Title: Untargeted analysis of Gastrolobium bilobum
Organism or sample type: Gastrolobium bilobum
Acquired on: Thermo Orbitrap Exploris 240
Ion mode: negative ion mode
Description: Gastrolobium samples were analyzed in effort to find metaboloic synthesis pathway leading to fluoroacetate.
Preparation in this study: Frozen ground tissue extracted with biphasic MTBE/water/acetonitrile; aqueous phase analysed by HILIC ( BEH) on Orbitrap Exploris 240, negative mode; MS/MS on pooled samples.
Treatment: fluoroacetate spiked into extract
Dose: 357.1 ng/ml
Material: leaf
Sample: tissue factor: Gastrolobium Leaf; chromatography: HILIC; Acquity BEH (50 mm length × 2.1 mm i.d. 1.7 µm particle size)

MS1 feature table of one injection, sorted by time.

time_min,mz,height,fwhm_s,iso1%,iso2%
1.52,309.9342,7.4e4,1,-,-
1.52,122.0611,6.6e4,1,-,-
1.52,144.9433,5.0e4,4,-,-
1.52,188.0353,5.0e5,1,13,-
1.52,531.1719,7.0e4,1,-,-
1.53,197.8898,1.9e5,6,-,-
1.53,326.8300,6.9e4,6,-,-
1.53,343.0802,5.3e4,2,-,-
1.53,184.9843,4.8e4,5,-,-
1.53,178.8152,5.5e4,3,-,-
1.53,137.9866,4.5e4,5,-,-
1.53,145.0142,7.7e4,1,-,-
1.53,181.0176,3.6e5,3,-,-
1.53,173.0044,6.5e4,8,-,-
1.53,209.0667,6.2e4,2,-,-
1.53,311.1686,5.4e4,5,-,-
1.53,384.8459,5.3e4,4,-,-
1.54,418.0993,1.0e5,1,-,-
1.54,401.1088,9.8e4,1,-,-
1.54,221.0666,8.4e4,2,-,-
1.54,407.1094,7.8e4,1,-,-
1.54,284.0624,2.3e5,1,-,-
1.54,257.0434,2.0e5,1,-,-
1.54,351.1197,1.0e5,2,-,-
1.54,199.0379,9.6e4,2,-,-
1.54,391.0801,5.9e4,1,-,-
1.54,191.0561,5.1e4,2,-,-
1.54,378.8101,5.1e4,6,-,-
1.54,335.0595,4.6e4,1,-,-
1.54,408.8230,8.3e4,7,-,-
1.54,190.8883,7.4e4,1,-,-
1.54,202.0833,7.1e4,5,-,-
1.54,331.9323,5.5e4,2,-,-
1.54,196.8942,5.2e4,3,-,-
1.54,231.9375,1.6e5,2,-,-
1.54,259.0403,7.8e4,1,-,-
1.54,228.9998,7.6e4,5,-,-
1.54,122.9755,5.6e4,9,-,-
1.54,254.0069,4.6e4,2,-,-
1.55,214.8800,3.6e5,5,-,-
1.55,340.8374,1.5e5,7,-,-
1.55,371.0986,1.0e5,1,-,-
1.55,128.9596,8.6e4,9,-,-
1.55,247.0724,7.5e4,2,-,-
1.55,189.0339,6.6e4,1,-,-
1.55,80.0016,6.0e4,4,-,-
1.55,159.8786,5.8e4,3,-,-
1.55,342.8363,4.7e4,5,-,-
1.55,386.8413,2.7e5,7,-,-
1.55,146.9659,2.5e5,7,-,-
1.55,388.0883,9.7e4,1,-,-
1.55,361.0696,5.7e4,1,-,-
1.55,330.8071,6.1e4,4,-,-
1.55,140.9861,5.5e4,5,-,-
1.55,243.1714,5.3e4,1,-,-
1.55,366.8570,5.2e4,5,-,-
1.55,240.8553,4.6e4,1,-,-
1.55,133.0506,3.3e5,6,-,-
1.55,336.8588,1.9e5,5,-,-
1.55,245.9842,1.6e5,7,-,-
1.55,236.8304,6.3e4,7,-,-
1.55,182.9992,6.2e4,6,-,-
1.55,138.9069,5.0e4,2,-,-
1.56,224.8035,1.3e5,8,-,-
1.56,136.9098,1.1e5,8,-,-
1.56,68.0142,5.6e4,1,-,-
1.56,277.1555,5.4e4,1,-,-
1.56,252.0183,4.5e4,1,-,-
1.56,188.8614,1.2e5,5,-,-
1.56,227.0573,8.3e4,1,-,-
1.56,342.8772,6.3e4,1,-,-
1.56,388.8414,5.8e4,6,-,-
1.56,472.8333,5.3e4,2,-,-
1.56,79.0176,4.5e4,1,-,-
1.56,376.8123,1.0e5,5,-,-
1.56,183.8483,5.2e4,2,-,-
1.56,231.9468,7.9e4,3,-,-
1.56,244.0827,6.5e4,2,-,-
1.56,262.9760,5.6e4,6,-,-
1.56,191.0561,5.3e4,2,-,-
1.57,318.9797,1.5e5,12,-,-
1.57,197.9631,5.4e4,1,-,-
1.57,387.1660,5.2e4,1,-,-
1.57,149.0455,4.8e4,2,-,-
1.57,235.9261,3.5e5,30,-,-
1.57,267.0733,1.5e5,1,-,-
1.57,216.8770,1.3e5,5,-,-
1.57,126.8810,1.2e5,7,-,-
1.57,232.7639,9.3e4,5,-,-
1.57,199.8501,5.3e4,3,-,-
1.57,141.8681,1.6e5,5,-,-
1.57,469.1117,1.6e5,1,-,-
1.57,157.8719,1.5e5,8,-,-
1.57,479.1402,1.3e5,1,-,-
1.57,496.1307,1.1e5,1,-,-
1.57,230.7663,8.0e4,4,-,-
1.57,227.0603,7.3e4,1,-,-
1.57,184.9843,4.7e4,1,-,-
1.57,172.9578,4.6e4,2,-,-
1.57,166.9937,5.7e4,6,-,-
1.58,190.8425,9.1e4,24,-,-
1.58,404.8460,6.7e4,7,-,-
1.58,285.9085,8.8e4,9,-,-
1.58,431.1194,5.2e4,1,-,-
1.58,155.8742,2.0e5,7,-,-
1.58,210.9692,7.7e4,4,-,-
1.58,190.8586,7.0e4,5,-,-
1.58,472.8335,6.7e4,3,-,-
1.58,161.0091,6.4e4,1,-,-
1.58,182.9992,5.9e4,1,-,-
1.58,174.9561,5.7e4,4,-,-
1.58,236.9529,4.7e4,4,-,-
1.58,238.8583,5.7e4,5,-,-
1.58,187.8668,4.8e4,2,-,-
1.59,273.0748,1.1e5,2,-,-
1.59,202.9289,4.9e4,7,-,-
1.59,341.8352,2.0e5,7,-,-
1.59,239.0773,1.1e5,14,-,-
1.59,258.9158,2.8e5,8,-,-
1.59,197.8522,8.3e4,4,-,-
1.59,137.9867,5.6e4,2,-,-
1.59,147.0663,1.2e5,4,-,-
1.59,231.9471,1.1e5,1,-,-
1.59,300.0937,9.8e4,1,-,-
1.59,205.8397,5.0e4,2,-,-
1.60,421.1350,8.9e4,1,-,-
1.60,163.9858,7.0e4,5,-,-
1.60,327.8590,4.7e4,3,-,-
1.60,438.1252,1.1e5,1,-,-
1.60,411.1065,9.7e4,1,-,-
1.60,446.1284,5.7e4,1,-,-
1.60,339.8383,5.4e5,7,-,-
1.60,378.1406,3.1e5,1,-,-
1.60,293.0490,2.9e5,3,-,-
1.60,395.1307,1.8e5,1,-,-
1.60,332.1352,1.6e5,1,-,-
1.60,203.9368,7.7e4,7,-,-
1.60,316.8745,7.1e4,5,-,-
1.60,262.9761,5.0e4,3,-,-
1.60,368.1118,1.8e5,1,23,45
1.60,351.0795,1.1e5,1,-,-
1.60,146.0347,6.8e4,2,-,-
1.60,195.8552,6.2e4,6,-,-
1.60,170.9969,5.1e4,1,-,-
1.61,179.0561,3.0e5,4,-,-
1.61,225.0616,1.2e5,4,-,-
1.61,343.0458,7.5e4,3,-,-
1.61,194.9243,6.9e4,6,-,-
1.61,234.7614,6.5e4,5,-,-
1.61,103.0037,6.0e4,2,-,-
1.61,149.0456,5.2e4,3,-,-
1.61,68.9957,1.7e5,8,-,-
1.61,223.9086,8.1e4,6,-,-
1.61,324.0605,7.7e4,1,-,-
1.61,129.9758,7.4e4,1,-,-
1.61,267.9528,7.0e4,2,-,-
1.61,338.8412,5.6e4,3,-,-
1.61,226.9892,5.5e4,3,-,-
1.61,176.8173,4.9e4,2,-,-
1.61,210.0773,5.5e4,1,-,-
1.61,409.0966,5.3e4,1,-,-
1.61,189.8522,5.2e4,1,-,-
1.61,315.0504,4.4e4,2,-,-
1.61,129.9364,1.4e5,6,-,-
1.61,88.0041,6.1e4,3,-,-
1.61,274.8903,5.1e4,7,-,-
1.62,197.0667,4.5e5,1,-,-
1.62,151.0612,2.9e5,1,-,-
1.62,358.0992,2.9e5,1,-,-
1.62,214.0568,2.1e5,2,-,-
1.62,185.0222,1.5e5,5,-,-
1.62,182.8966,1.2e5,6,-,-
1.62,195.0509,7.8e4,5,-,-
1.62,161.0456,7.2e4,3,-,-
1.62,609.1458,5.9e4,2,-,-
1.62,162.9780,5.4e4,1,-,-
1.62,348.8591,5.1e4,3,-,-
1.62,265.0539,1.7e5,2,-,-
1.62,185.9474,1.3e5,4,-,-
1.62,341.1088,9.2e4,1,-,-
1.62,175.9418,8.2e4,5,-,-
1.62,139.0037,7.3e4,1,-,-
1.62,248.9596,6.7e4,4,-,-
1.62,311.1684,4.5e4,1,-,-
1.62,89.0244,5.2e5,16,-,-
1.62,118.9925,3.5e5,17,-,-
1.62,188.9415,2.0e5,5,-,-
1.62,326.9034,1.4e5,5,-,-
1.62,248.9218,1.3e5,6,-,-
1.62,273.8912,1.2e5,5,-,-
1.62,143.9521,8.7e4,3,-,-
1.62,168.9894,8.5e4,7,-,-
1.62,157.9313,8.4e4,3,-,-
1.62,240.8709,6.4e4,4,-,-
1.62,175.0612,6.0e4,5,-,-
1.62,233.9298,4.5e5,7,-,-
1.62,469.1119,2.6e5,1,28,-
1.62,496.1305,1.9e5,1,25,-
1.62,479.1406,1.7e5,1,30,-
1.62,335.8910,1.5e5,7,-,-
1.62,227.0600,9.2e4,1,-,-
1.62,191.0560,7.5e4,2,-,-
1.62,172.9578,7.4e4,3,-,-
1.62,394.8906,6.3e4,4,-,-
1.62,235.9535,5.3e4,4,-,-
1.63,296.0736,1.0e5,1,-,-
1.63,210.9312,7.6e4,1,-,-
1.63,101.9338,6.6e4,4,-,-
1.63,217.0361,5.9e4,3,-,-
1.63,239.9030,5.7e4,8,-,-
1.63,80.0016,5.4e4,3,-,-
1.63,237.8711,5.0e4,3,-,-
1.63,362.9697,3.8e5,22,-,-
1.63,194.9058,3.3e5,4,-,-
1.63,172.8302,2.9e5,6,-,-
1.63,173.9261,2.6e5,7,-,-
1.63,138.8602,2.3e5,7,-,-
1.63,269.0546,1.9e5,1,-,-
1.63,299.9191,1.6e5,6,-,-
1.63,208.9346,1.2e5,2,-,-
1.63,296.9815,1.1e5,5,-,-
1.63,226.8012,1.0e5,8,-,-
1.63,100.9336,4.9e5,3,-,-
1.63,144.9235,4.8e5,4,-,-
1.63,168.8362,3.3e5,6,-,-
1.63,192.9288,1.2e5,1,-,-
1.63,249.9422,1.1e5,5,-,-
1.63,344.9789,1.1e5,3,-,-
1.63,142.9818,1.0e5,10,-,-
1.63,145.9236,6.3e4,2,-,-
1.63,240.8553,5.3e4,1,-,-
1.63,283.1035,5.2e5,1,-,-
1.63,170.8332,4.9e5,6,-,-
1.63,300.0937,2.6e5,1,-,-
1.63,174.8285,1.2e5,6,-,-
1.63,174.8649,8.5e4,2,-,-
1.64,172.8678,4.1e5,8,-,-
1.64,127.0261,1.6e5,1,-,-
1.64,255.9270,7.1e4,3,-,-
1.64,96.9696,6.1e4,4,-,-
1.64,191.8551,4.4e5,7,-,-
1.64,185.8656,2.4e5,1,-,-
1.64,357.8804,1.7e5,1,-,-
1.64,173.8287,1.6e5,1,-,-
1.64,177.9031,1.2e5,3,-,-
1.64,128.8781,1.2e5,1,-,-
1.64,321.9037,1.2e5,1,-,-
1.64,143.8653,8.6e4,1,-,-
1.64,212.0563,8.5e4,1,-,-
1.64,277.8768,7.7e4,1,-,-
1.64,159.8786,5.7e4,2,-,-
1.64,317.8300,5.1e5,1,-,-
1.64,180.8996,3.6e5,10,-,-
1.64,265.8861,3.0e5,1,-,-
1.64,215.8766,2.3e5,1,-,-
1.64,359.8773,1.6e5,1,-,-
1.64,319.8268,1.5e5,1,-,-
1.64,102.9568,1.3e5,3,-,-
1.64,238.8583,9.4e4,1,-,-
1.64,223.8391,2.2e5,1,-,-
1.64,192.9002,1.7e5,1,-,-
1.64,144.9774,1.3e5,4,-,-
1.64,98.9719,1.1e5,1,-,-
1.64,269.8445,2.0e5,1,-,-
1.64,220.8536,1.4e5,1,-,-
1.64,239.8519,1.1e5,1,-,-
1.65,184.8684,3.6e5,2,-,-
1.65,469.7127,3.4e5,1,-,-
1.65,218.9652,3.0e5,1,-,-
1.65,438.6638,2.8e5,1,-,-
1.65,161.8499,5.8e5,2,-,-
1.65,413.6500,5.0e5,1,-,-
1.65,125.8733,4.0e5,1,-,-
1.65,440.6613,3.6e5,1,-,-
1.65,211.8310,3.5e5,1,-,-
1.65,116.9285,2.9e5,6,-,-
1.65,127.8703,2.5e5,1,-,-
1.65,177.8451,1.8e5,1,-,-
1.65,94.9250,5.4e5,1,-,-
1.65,262.8122,1.1e5,1,-,-
1.65,223.9001,3.5e5,1,-,-
1.65,234.0539,3.0e5,1,-,-
1.66,75.0087,1.8e5,9,-,-
1.66,213.8798,5.6e5,1,-,-
1.66,163.8974,4.4e5,2,-,-
1.66,170.8481,3.9e5,1,-,-
1.66,70.9461,2.3e5,1,-,-
1.66,151.8741,4.4e5,1,-,-
1.66,220.8537,4.3e5,1,-,-
1.66,222.8507,2.9e5,1,-,-
1.67,177.8368,4.3e5,1,-,-
1.67,223.8396,3.6e5,1,-,-
1.67,142.9729,2.8e5,1,-,-
1.67,162.8349,3.2e5,2,-,-
1.67,110.8990,5.1e5,1,-,-
1.67,178.8337,2.1e5,1,-,-
1.68,91.0073,3.9e5,3,-,-
1.69,382.8417,2.6e5,2,-,-
1.69,91.0000,3.3e5,1,-,-
1.69,758.6695,5.9e4,1,-,-
1.70,464.8049,5.4e5,2,14,35
1.70,632.7277,1.5e5,2,-,-
1.70,467.1672,7.2e4,1,-,-
1.70,716.6885,7.2e4,2,-,-
1.70,759.6690,5.9e4,1,73,-
1.70,548.7664,3.2e5,2,10,51
1.70,214.9191,1.2e5,1,-,-
1.70,801.6493,7.0e4,1,77,-
1.70,717.6888,5.5e4,1,-,-
1.70,91.0000,3.5e5,2,-,-
1.70,718.6879,6.1e4,2,-,-
1.70,800.6504,6.1e4,1,-,-
1.70,266.9500,5.5e4,1,-,-
1.70,885.6116,4.4e4,1,-,-
1.70,634.7259,8.5e4,2,-,-
1.70,844.6289,6.8e4,1,-,-
1.70,843.6303,5.6e4,1,-,-
1.71,142.8967,5.0e4,1,-,-
1.71,479.1406,1.6e5,1,19,-
1.71,98.9068,1.1e5,1,-,-
1.71,532.7927,8.5e4,1,-,-
1.71,288.8510,7.0e4,1,-,-
1.71,100.9049,5.9e4,1,-,-
1.71,221.8006,5.4e4,1,-,-
1.71,616.7541,4.6e4,1,-,-
1.72,223.7982,5.4e4,1,-,-
1.72,540.7357,5.0e4,1,-,-
1.72,450.8294,4.8e4,1,-,-
1.72,238.9653,4.8e4,1,-,-
1.72,538.7372,4.7e4,1,-,-
1.72,364.8697,2.1e5,1,-,-
1.72,286.8535,1.3e5,1,-,-
1.72,448.8312,1.1e5,1,-,-
1.72,370.8149,9.3e4,1,-,-
1.72,442.8128,7.9e4,1,-,-
1.72,372.8126,7.8e4,1,-,-
1.72,182.9771,6.4e4,1,-,-
1.72,366.8677,5.2e4,1,-,-
1.72,182.9989,5.2e4,1,-,-
1.72,288.0836,5.0e4,1,-,-
1.72,196.9469,1.5e5,4,-,-
1.72,358.8513,1.0e5,4,-,-
1.72,195.0511,8.2e4,1,-,-
1.72,280.9084,2.2e5,4,-,-
1.72,462.1647,1.3e5,1,-,-
1.72,149.0456,6.7e4,1,-,-
1.72,182.9992,6.6e4,11,-,-
1.73,446.1910,1.0e5,1,-,-
1.73,270.8797,8.6e4,2,-,-
1.73,165.0225,7.5e4,2,-,-
1.73,354.8412,7.3e4,2,-,-
1.73,218.0306,7.7e4,2,-,-
1.73,327.1298,5.1e4,1,-,-
1.73,254.0670,4.9e4,1,-,-
1.73,201.0382,4.6e4,4,-,-
1.73,272.8766,4.5e4,3,-,-
1.73,131.0350,4.4e4,1,-,-
1.73,163.0249,4.9e4,1,-,-
1.73,203.0224,2.6e5,1,13,-
1.73,272.0177,8.5e4,1,-,-
1.74,100.9336,4.7e5,6,-,-
1.74,133.0506,3.0e5,3,-,-
1.74,68.9957,1.4e5,1,-,-
1.74,145.9236,8.0e4,6,-,-
1.74,144.9234,4.9e5,5,-,-
1.74,249.0953,1.1e5,1,-,-
1.74,553.1560,9.0e4,1,-,-
1.74,239.0665,7.8e4,1,-,-
1.74,213.8798,5.8e4,2,-,-
1.74,413.1038,7.1e4,1,-,-
1.74,136.9099,5.0e4,2,-,-
1.74,296.0735,2.8e5,1,-,-
1.74,347.0708,1.7e5,1,-,-
1.74,164.8362,6.7e4,2,-,-
1.74,385.1351,5.4e4,1,-,-
1.74,80.0016,4.5e4,3,-,-
1.75,421.1352,3.7e5,1,19,-
1.75,279.0834,1.8e5,2,-,-
1.75,160.8420,1.5e5,2,-,-
1.75,162.8391,1.5e5,2,-,-
1.75,170.8709,1.3e5,4,-,-
1.75,143.0463,1.0e5,2,-,-
1.75,101.9338,6.3e4,4,-,-
1.75,411.1063,1.8e5,1,20,-
1.75,265.0541,1.7e5,1,-,-
1.75,243.0622,1.4e5,1,-,-
1.75,172.8679,9.5e4,4,-,-
1.75,375.1295,9.0e4,1,-,-
1.75,327.1087,8.3e4,1,-,-
1.75,254.9056,7.3e4,5,-,-
1.75,438.1254,6.5e4,1,-,-
1.75,489.1230,6.4e4,1,-,-
1.75,338.8671,5.2e4,3,-,-
1.75,151.0612,4.1e5,1,-,-
1.75,184.9928,5.6e4,4,-,-
1.75,117.0194,4.6e4,2,-,-
1.75,194.9058,2.6e5,6,-,-
1.75,180.8996,1.7e5,6,-,-
1.75,432.8572,6.5e4,4,-,-
1.75,416.8102,5.0e4,3,-,-
